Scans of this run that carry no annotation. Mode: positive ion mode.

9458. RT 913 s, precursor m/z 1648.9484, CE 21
[1648.9382,100%] [1157.6498,14%] [1063.0802,14%] [1002.8652,13%] [994.4901,11%] [830.1924,14%] [741.7745,13%] [429.0879,22%] [359.0301,15%] [356.0702,21%] [355.0695,31%] [338.0176,11%] [299.0611,16%] [281.0509,24%]

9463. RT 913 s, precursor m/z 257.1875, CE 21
[257.1876,100%] [196.0046,1%] [195.0123,1%] [70.0284,1%]

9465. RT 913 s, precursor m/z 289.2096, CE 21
[155.8807,12%] [108.3865,10%] [88.1120,100%] [79.6704,11%] [72.2525,12%] [70.7170,11%]

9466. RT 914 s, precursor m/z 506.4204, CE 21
[500.3942,63%] [276.7391,74%] [228.2910,65%] [219.7978,72%] [213.1599,76%] [160.0596,64%] [151.9133,60%] [116.1072,100%] [85.9529,65%] [76.8832,65%] [64.9948,73%]

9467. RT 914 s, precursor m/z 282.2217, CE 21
[282.2215,100%] [175.9338,4%] [101.9202,4%]

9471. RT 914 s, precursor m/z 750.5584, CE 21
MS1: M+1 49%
[750.5579,60%] [663.4538,1%] [607.3905,1%] [88.1120,100%]

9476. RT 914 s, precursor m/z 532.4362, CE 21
[408.7150,33%] [288.9124,30%] [233.9964,28%] [142.1225,100%] [113.0127,29%] [68.9317,28%] [65.9273,26%]

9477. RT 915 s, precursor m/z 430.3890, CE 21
[430.3886,6%] [374.6527,4%] [361.0233,4%] [292.9122,3%] [202.0898,6%] [196.2211,4%] [180.1286,4%] [158.9640,100%] [98.9841,4%] [98.1334,4%] [64.9775,12%] [60.0808,10%] [51.0676,3%]

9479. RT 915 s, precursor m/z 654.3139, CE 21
[151.0502,17%] [88.1121,100%] [69.9349,16%]

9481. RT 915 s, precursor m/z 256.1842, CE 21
[256.1840,100%] [194.0092,5%] [174.1059,1%] [125.1073,1%]

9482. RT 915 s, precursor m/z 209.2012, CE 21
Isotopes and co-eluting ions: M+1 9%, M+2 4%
[209.2011,100%] [167.0340,1%] [149.0233,4%]

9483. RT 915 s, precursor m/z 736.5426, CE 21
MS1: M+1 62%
[736.5428,100%] [663.4542,15%] [607.3917,13%] [551.3276,8%] [398.7579,3%] [211.9358,3%] [203.1114,3%] [202.0897,5%] [187.8244,3%] [108.1195,3%]

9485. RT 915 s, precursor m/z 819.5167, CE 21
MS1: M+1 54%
[454.7119,52%] [429.2368,52%] [365.8678,45%] [289.2677,52%] [156.1747,100%] [107.9585,49%]

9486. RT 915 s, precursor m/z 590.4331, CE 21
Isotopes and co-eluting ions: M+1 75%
[590.4293,33%] [428.1181,15%] [215.1788,13%] [210.2574,14%] [145.0309,15%] [109.1033,13%] [102.1276,100%] [66.9750,15%]

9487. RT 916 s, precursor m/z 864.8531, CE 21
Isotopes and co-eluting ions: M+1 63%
[752.7405,13%] [742.8599,12%] [639.6019,14%] [529.7692,14%] [465.8198,11%] [369.3513,100%] [184.1700,21%]

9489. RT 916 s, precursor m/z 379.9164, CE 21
[335.0886,27%] [187.0253,26%] [131.8929,21%] [128.0917,27%] [126.0286,23%] [111.9074,24%] [107.9669,100%] [107.1337,24%]

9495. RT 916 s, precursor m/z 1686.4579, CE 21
[1686.4513,100%] [599.6398,8%] [563.1602,9%] [430.0912,10%] [429.0872,15%] [359.0303,15%] [356.0717,9%] [355.0694,37%] [341.0176,10%] [301.0589,10%] [299.0620,17%] [294.8158,8%] [285.0082,10%] [281.0510,10%]

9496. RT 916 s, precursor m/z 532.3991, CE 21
[415.9964,20%] [399.9189,24%] [375.4194,21%] [367.9025,21%] [301.9999,22%] [187.8319,21%] [142.1229,100%] [62.9006,20%]

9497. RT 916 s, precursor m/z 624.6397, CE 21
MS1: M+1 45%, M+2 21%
[579.9485,15%] [569.3212,16%] [520.6643,15%] [513.2560,41%] [358.6531,15%] [235.8146,15%] [137.8716,16%] [89.1153,18%] [88.1120,100%]

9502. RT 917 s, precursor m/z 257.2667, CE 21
[257.2668,100%] [196.0053,1%] [195.0128,2%] [181.8413,1%] [140.8699,1%]

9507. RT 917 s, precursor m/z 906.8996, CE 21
[429.0887,78%] [423.5094,64%] [411.7681,62%] [355.0701,92%] [341.0191,100%] [274.9869,59%] [113.9966,58%]

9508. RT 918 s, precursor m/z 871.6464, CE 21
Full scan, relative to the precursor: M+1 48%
[850.9693,12%] [746.9197,11%] [506.4060,11%] [338.0546,10%] [266.8760,10%] [209.2012,100%] [201.9659,14%] [128.9818,12%]

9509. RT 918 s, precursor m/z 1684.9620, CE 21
[1684.9653,100%] [752.3166,31%] [672.0113,33%] [624.0446,28%] [376.0373,31%] [355.0685,45%] [339.1051,32%]

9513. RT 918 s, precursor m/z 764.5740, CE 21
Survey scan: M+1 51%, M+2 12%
[764.5740,36%] [663.4520,1%] [607.3906,1%] [551.3275,1%] [102.1277,100%]

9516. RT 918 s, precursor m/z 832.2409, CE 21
[832.2381,100%] [740.7140,6%] [648.6544,7%] [443.6752,6%] [415.0366,14%] [355.0700,58%] [325.2971,6%] [299.0625,22%] [281.0499,7%] [278.8347,7%] [256.9789,6%] [239.0953,7%] [221.0848,10%] [132.0248,6%]

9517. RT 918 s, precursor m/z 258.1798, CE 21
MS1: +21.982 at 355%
[258.1790,100%] [196.0050,9%] [191.7704,3%] [171.0068,3%] [104.0578,3%] [57.0154,3%]

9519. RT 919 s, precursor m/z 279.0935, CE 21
[279.0930,16%] [167.0339,38%] [149.0232,100%] [71.0855,8%] [57.0699,6%]

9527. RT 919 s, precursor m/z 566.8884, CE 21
[430.9136,72%] [328.3398,86%] [327.3369,49%] [311.3140,91%] [310.3108,62%] [300.3097,51%] [299.3057,40%] [283.2824,92%] [282.2983,38%] [282.2795,69%] [281.2959,43%] [270.3065,34%] [158.9642,100%] [64.9773,39%]

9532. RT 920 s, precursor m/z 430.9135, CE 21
[430.9152,14%] [423.3546,3%] [329.2257,3%] [278.7085,3%] [191.0721,3%] [191.0610,3%] [158.9640,100%] [154.0323,3%] [98.9843,3%] [64.9774,12%] [60.0808,8%] [60.0074,3%]

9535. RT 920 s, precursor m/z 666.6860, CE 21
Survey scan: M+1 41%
[666.6867,28%] [610.4009,6%] [565.5670,12%] [548.5068,6%] [446.2780,6%] [360.7384,5%] [109.8882,5%] [102.1277,100%] [86.0076,6%]

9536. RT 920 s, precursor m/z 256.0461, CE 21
[256.0461,100%] [194.0094,62%] [125.1073,9%] [88.0757,9%]

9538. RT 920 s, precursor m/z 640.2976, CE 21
[190.9528,15%] [184.8251,13%] [124.8664,14%] [103.1313,21%] [102.1277,100%]

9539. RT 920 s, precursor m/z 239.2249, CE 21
[231.9815,7%] [102.1277,100%]

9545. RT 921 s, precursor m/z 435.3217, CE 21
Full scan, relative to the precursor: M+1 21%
[435.3266,100%] [269.3985,25%] [225.4403,27%] [132.8655,30%] [125.6933,27%] [125.2922,23%] [116.8231,23%] [111.5137,29%] [92.0107,27%] [78.2962,25%] [76.2531,25%] [75.2675,23%] [74.5753,29%] [74.5725,31%]

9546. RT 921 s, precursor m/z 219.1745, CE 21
[219.1743,100%] [203.0851,13%] [177.0909,3%] [152.0842,2%] [103.1020,2%] [78.9669,2%]

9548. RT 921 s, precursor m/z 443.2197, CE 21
[443.2189,100%] [419.4084,27%] [379.7139,27%] [379.0721,28%] [283.0155,27%] [268.1566,32%] [200.9653,25%] [103.9881,26%] [81.9314,37%]

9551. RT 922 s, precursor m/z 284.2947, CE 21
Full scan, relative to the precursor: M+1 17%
[284.2946,100%] [284.0557,1%]

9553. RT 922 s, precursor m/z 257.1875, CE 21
[257.1875,100%] [196.0051,1%] [195.0129,2%] [191.1529,1%] [149.0354,1%] [88.0755,1%] [50.0023,1%]

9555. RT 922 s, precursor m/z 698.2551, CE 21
[698.2571,100%] [541.4452,28%] [528.7437,32%] [471.0148,26%] [422.0771,25%] [412.3055,26%] [398.0403,29%] [381.0671,29%] [369.1220,55%] [299.0609,36%] [295.1032,51%] [239.0947,51%] [221.0845,82%] [102.1280,40%]

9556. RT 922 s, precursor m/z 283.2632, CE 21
[283.2630,100%] [129.1204,6%] [89.0596,8%] [85.8836,7%]

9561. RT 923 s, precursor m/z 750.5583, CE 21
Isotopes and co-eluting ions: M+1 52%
[750.5577,54%] [607.3912,1%] [88.1120,100%]

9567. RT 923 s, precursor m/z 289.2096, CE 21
[273.9172,11%] [250.7955,11%] [185.8480,11%] [132.1116,11%] [130.1646,12%] [123.1215,11%] [102.9193,11%] [88.1121,100%] [61.9711,12%] [61.9277,10%]

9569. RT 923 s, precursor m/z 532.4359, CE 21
[515.7447,31%] [235.8061,28%] [225.1310,31%] [142.1228,100%] [136.1445,32%] [61.0406,31%]

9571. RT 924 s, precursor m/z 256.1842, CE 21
[256.1841,100%] [194.0093,5%] [125.1074,1%]

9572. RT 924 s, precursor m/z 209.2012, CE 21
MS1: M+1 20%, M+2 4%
[209.2010,100%] [167.0337,1%] [149.0233,5%]

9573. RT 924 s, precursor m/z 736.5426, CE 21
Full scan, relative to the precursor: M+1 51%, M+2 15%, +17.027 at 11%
[736.5420,100%] [663.4539,15%] [607.3902,14%] [596.8554,3%] [551.3262,12%] [335.8938,3%] [154.0232,3%] [88.8656,3%]

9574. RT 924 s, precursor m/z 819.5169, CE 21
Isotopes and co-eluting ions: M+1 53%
[662.1103,61%] [584.9208,54%] [525.7621,59%] [263.2771,48%] [245.2761,61%] [202.0897,100%]

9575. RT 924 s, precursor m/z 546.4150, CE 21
[431.8193,51%] [404.3918,47%] [394.3010,48%] [156.1385,100%] [103.9277,52%] [63.9133,47%]

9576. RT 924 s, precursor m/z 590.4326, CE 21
[590.4304,30%] [503.0853,13%] [194.6285,13%] [139.5495,15%] [114.3436,13%] [110.2815,14%] [102.1276,100%] [94.4053,13%] [79.8546,12%] [65.6546,14%]

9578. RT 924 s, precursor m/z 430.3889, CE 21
[430.3869,7%] [360.0296,7%] [208.9527,5%] [158.9641,100%] [115.9715,3%] [103.9474,3%] [64.9775,9%] [60.0809,15%]

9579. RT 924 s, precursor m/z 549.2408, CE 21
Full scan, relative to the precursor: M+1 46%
[446.2711,57%] [413.2671,100%] [404.6532,58%] [306.7240,55%] [226.9604,63%] [102.0926,62%] [73.9644,72%]

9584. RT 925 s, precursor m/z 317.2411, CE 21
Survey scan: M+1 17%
[189.1738,11%] [143.9831,12%] [107.9783,12%] [107.0152,13%] [102.1277,100%]

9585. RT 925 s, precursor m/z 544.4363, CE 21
[336.0947,54%] [304.2501,46%] [267.0873,54%] [246.3049,53%] [237.7766,50%] [227.0815,51%] [162.8113,53%] [132.1631,59%] [95.0763,57%] [64.9774,100%] [61.0704,50%]

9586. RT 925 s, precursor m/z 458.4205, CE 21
[374.7783,73%] [157.3754,65%] [150.8086,64%] [88.3296,68%] [88.1122,100%] [68.7274,70%] [67.6368,66%] [52.4891,66%] [50.7213,72%] [50.4507,64%]

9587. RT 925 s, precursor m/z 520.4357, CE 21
[476.7891,78%] [437.0360,89%] [411.1039,85%] [180.9446,75%] [138.8309,71%] [130.1021,71%] [116.9249,70%] [102.1277,100%] [65.0919,83%]

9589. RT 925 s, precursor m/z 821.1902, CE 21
[726.3279,63%] [685.4332,63%] [593.7933,64%] [581.9509,62%] [577.0113,82%] [576.7246,64%] [568.7746,62%] [546.6564,58%] [413.2652,100%] [358.8985,74%] [262.9460,62%] [138.0114,64%] [120.8416,59%] [98.8640,62%]

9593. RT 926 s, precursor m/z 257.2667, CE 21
[257.2668,100%] [196.0052,2%] [195.0128,2%] [181.8831,1%] [137.9025,1%] [137.1203,1%] [131.9439,1%] [63.0460,1%] [56.9791,1%] [56.9727,1%]

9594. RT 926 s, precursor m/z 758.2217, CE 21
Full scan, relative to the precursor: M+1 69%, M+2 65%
[758.2210,100%] [503.1059,12%] [429.0879,14%] [415.0368,19%] [359.0279,17%] [355.0710,16%] [341.0179,9%] [326.9644,4%] [299.0617,30%] [281.0504,17%] [239.0948,4%] [225.0437,6%] [221.0844,12%] [149.0450,10%]

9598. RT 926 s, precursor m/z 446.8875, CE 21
[427.3527,38%] [202.0898,56%] [174.9382,100%] [149.0235,50%]

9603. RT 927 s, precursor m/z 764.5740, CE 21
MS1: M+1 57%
[764.5740,37%] [663.4538,1%] [102.1277,100%]

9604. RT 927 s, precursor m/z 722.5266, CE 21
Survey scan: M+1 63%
[722.5267,100%] [664.4578,2%] [663.4534,36%] [607.3911,29%] [551.3272,18%] [495.2655,11%] [328.8402,2%] [258.2351,3%] [238.8297,3%] [162.0400,2%] [93.9997,2%]

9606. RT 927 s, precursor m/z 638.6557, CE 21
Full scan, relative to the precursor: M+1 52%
[540.8116,10%] [538.5370,11%] [475.0623,12%] [238.1339,11%] [183.7953,11%] [163.0186,11%] [152.8165,11%] [102.1276,100%] [67.8848,10%]

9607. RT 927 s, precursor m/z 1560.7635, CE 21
[701.1407,95%] [410.8770,89%] [373.1938,86%] [260.4461,100%] [218.4147,93%] [213.7777,92%]

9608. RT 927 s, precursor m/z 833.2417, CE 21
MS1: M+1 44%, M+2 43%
[382.0179,32%] [359.2833,33%] [357.0682,79%] [355.0699,100%] [340.9281,30%] [252.7480,34%] [172.1700,50%] [151.9143,33%] [140.1722,40%] [127.9540,30%] [113.1449,29%]

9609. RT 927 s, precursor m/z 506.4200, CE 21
[488.8720,50%] [342.8517,43%] [314.8246,41%] [306.3246,40%] [218.0163,50%] [118.8481,38%] [116.1070,100%] [95.8942,43%]

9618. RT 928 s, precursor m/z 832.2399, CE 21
[832.2370,100%] [468.2250,6%] [429.0895,6%] [415.0404,6%] [359.0269,8%] [355.0695,51%] [340.8753,6%] [299.0620,19%] [281.0521,10%] [239.0947,7%] [221.0844,15%] [170.1545,10%] [168.1753,6%] [99.9580,5%]

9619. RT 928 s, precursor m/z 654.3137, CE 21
[126.8328,23%] [88.1121,100%] [82.9742,21%] [68.9989,20%]

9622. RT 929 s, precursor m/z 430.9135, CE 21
[430.9144,18%] [392.6619,3%] [158.9640,100%] [143.8208,3%] [64.9775,9%] [60.0809,13%] [51.0564,3%] [51.0466,3%]

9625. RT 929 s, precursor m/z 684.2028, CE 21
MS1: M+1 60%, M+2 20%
[684.2026,100%] [670.8992,4%] [429.0885,38%] [359.0290,29%] [355.0706,24%] [341.0184,10%] [281.0524,5%] [280.8500,4%] [225.0435,5%] [221.0845,7%] [148.1784,4%] [73.0467,6%]

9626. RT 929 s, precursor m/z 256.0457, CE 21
[256.0461,100%] [194.0093,64%] [125.1074,7%]

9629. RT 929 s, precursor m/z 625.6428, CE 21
[625.6354,65%] [569.3182,31%] [566.5716,29%] [513.2548,42%] [457.1929,29%] [203.1566,18%] [153.0034,31%] [88.1120,100%]

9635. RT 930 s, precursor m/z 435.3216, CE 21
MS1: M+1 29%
[435.3255,100%] [394.9081,28%] [359.0130,28%] [310.3288,30%] [310.1721,31%] [245.8467,35%] [241.1648,35%] [148.8113,34%] [118.1406,33%] [106.0490,31%] [87.0903,27%]

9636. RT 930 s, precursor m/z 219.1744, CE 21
[219.1743,100%] [188.0468,2%] [57.9831,2%]

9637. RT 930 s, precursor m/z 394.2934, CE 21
[394.2964,39%] [209.1172,33%] [203.0855,100%] [152.0310,22%] [151.0285,24%] [150.0271,34%] [149.0233,47%] [106.0893,18%] [62.9896,21%]

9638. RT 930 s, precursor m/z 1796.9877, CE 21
[1796.9818,100%] [1099.5585,7%] [1091.2815,7%] [980.5921,6%] [745.7996,7%] [537.5886,6%] [430.0889,10%] [429.0894,14%] [355.0708,35%] [341.0172,8%] [300.0611,8%] [282.0523,8%] [281.0515,10%]

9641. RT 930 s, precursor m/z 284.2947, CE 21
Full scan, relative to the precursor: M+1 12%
[284.2947,100%] [284.0555,1%]

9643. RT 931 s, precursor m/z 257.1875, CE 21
[257.1876,100%] [196.0055,1%] [195.0126,4%] [189.0312,1%] [140.0346,1%] [124.1038,1%] [88.0758,1%]

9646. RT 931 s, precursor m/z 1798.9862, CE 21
[1798.9844,100%] [1374.0085,31%] [1298.4242,32%] [938.0452,27%] [862.8858,24%] [731.6407,34%] [392.6719,30%] [355.0674,30%] [346.2179,29%] [250.3881,24%]

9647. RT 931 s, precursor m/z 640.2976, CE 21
[631.1481,16%] [567.9695,17%] [538.5377,17%] [521.3660,16%] [493.0343,17%] [242.2958,17%] [178.9037,15%] [126.0442,15%] [102.1276,100%]

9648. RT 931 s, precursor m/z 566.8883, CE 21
[430.9125,68%] [328.3413,30%] [311.3141,100%] [310.3308,49%] [310.3103,56%] [300.3095,36%] [299.3063,48%] [288.3487,28%] [283.2825,95%] [282.2980,34%] [282.2791,46%] [281.2956,53%] [243.1110,28%] [158.9641,85%]

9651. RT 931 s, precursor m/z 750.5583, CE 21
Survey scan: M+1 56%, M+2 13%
[750.5585,54%] [663.4535,2%] [607.3904,1%] [88.1120,100%]

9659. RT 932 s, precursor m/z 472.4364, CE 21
[371.3586,47%] [334.8105,48%] [307.6896,45%] [294.8492,52%] [175.1161,49%] [104.0388,46%] [102.1278,100%] [64.9773,51%]

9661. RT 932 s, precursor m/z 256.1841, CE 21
[256.1840,100%] [194.0092,4%] [125.1072,1%] [88.0757,1%]

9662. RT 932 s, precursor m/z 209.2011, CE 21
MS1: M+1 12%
[209.2010,100%] [149.0233,4%]

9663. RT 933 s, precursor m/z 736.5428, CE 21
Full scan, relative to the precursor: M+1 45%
[736.5428,100%] [663.4531,12%] [612.7023,3%] [607.3906,11%] [551.3304,6%] [545.5043,3%] [495.2664,7%] [357.4088,3%] [292.8305,3%] [253.8125,3%] [90.9621,2%] [80.9345,3%]

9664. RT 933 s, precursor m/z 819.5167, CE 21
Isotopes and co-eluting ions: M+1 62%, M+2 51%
[638.8685,51%] [564.7264,45%] [360.0932,46%] [272.8377,47%] [226.8807,44%] [197.9453,39%] [156.1747,100%]

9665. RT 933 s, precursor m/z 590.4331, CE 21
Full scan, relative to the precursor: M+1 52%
[590.4299,39%] [102.1276,100%] [94.0663,17%] [64.9775,14%]

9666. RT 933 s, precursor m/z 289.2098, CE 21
[241.9208,13%] [133.0096,12%] [119.8754,14%] [88.1120,100%]

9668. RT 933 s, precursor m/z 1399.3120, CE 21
[995.2656,92%] [984.6569,100%] [918.6034,93%] [616.2562,90%] [526.0186,79%] [253.7321,76%] [202.9276,72%] [161.1322,80%]

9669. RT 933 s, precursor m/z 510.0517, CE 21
[202.0899,100%] [138.2444,63%] [136.2772,60%] [129.9389,52%] [128.6977,60%] [123.4628,58%] [113.7038,58%] [103.7530,54%] [70.2654,54%] [68.4629,64%] [65.7329,56%] [64.3572,63%] [60.6225,57%] [56.2060,62%]

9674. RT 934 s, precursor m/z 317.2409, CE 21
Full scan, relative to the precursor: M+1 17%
[254.9575,9%] [202.8201,8%] [178.0123,9%] [102.1277,100%] [70.9564,8%] [57.9092,9%]

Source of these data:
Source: Homo sapiens; human cytomegalovirus
Acquired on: Thermo Orbitrap Exploris 240
Preparation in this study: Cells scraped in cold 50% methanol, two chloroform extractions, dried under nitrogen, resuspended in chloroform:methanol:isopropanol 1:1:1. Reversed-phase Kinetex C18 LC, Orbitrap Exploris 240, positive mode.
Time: 72 hours post infection
Method: positive mode, reversed phase C18
Material: cultured primary fibroblast cells
Strain: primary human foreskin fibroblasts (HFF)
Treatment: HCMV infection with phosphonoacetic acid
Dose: 100 ug/mL
Data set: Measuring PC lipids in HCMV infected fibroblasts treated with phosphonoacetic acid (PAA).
